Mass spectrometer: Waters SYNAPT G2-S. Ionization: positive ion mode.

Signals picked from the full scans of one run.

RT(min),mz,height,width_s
12.03,599.225,5.4e2,9
12.03,163.040,5.0e2,1
12.03,272.090,4.5e2,21
12.03,324.141,4.4e2,4
12.04,835.226,5.7e2,8
12.04,400.138,7.6e2,10
12.04,560.234,5.0e2,5
12.04,147.009,4.3e2,13
12.05,907.238,7.1e2,3
12.05,390.165,8.2e2,4
12.05,674.307,6.1e2,16
12.05,576.263,4.4e2,11
12.06,375.093,8.2e2,6
12.06,760.194,6.7e2,3
12.06,329.104,6.2e2,6
12.06,528.188,4.7e2,6
12.06,183.080,4.6e2,2
12.09,486.178,5.4e2,4
12.09,630.267,8.7e2,3
12.10,544.163,5.6e2,7
12.13,577.253,5.9e2,4
12.13,111.090,4.7e2,10
12.13,320.111,6.2e2,3
12.13,338.159,4.4e2,4
12.13,631.267,5.7e2,3
12.13,347.124,4.9e2,3
12.13,183.082,4.6e2,12
12.14,324.141,4.6e2,5
12.14,573.226,6.6e2,5
12.14,462.185,5.4e2,4
12.14,364.135,4.9e2,2
12.14,761.208,7.0e2,5
12.14,296.290,5.2e2,13
12.14,604.267,4.7e2,5
12.16,906.249,8.4e2,6
12.16,578.247,5.0e2,8
12.17,834.229,8.0e2,4
12.17,462.200,4.7e2,11
12.17,553.592,4.5e2,4
12.17,180.100,6.0e2,9
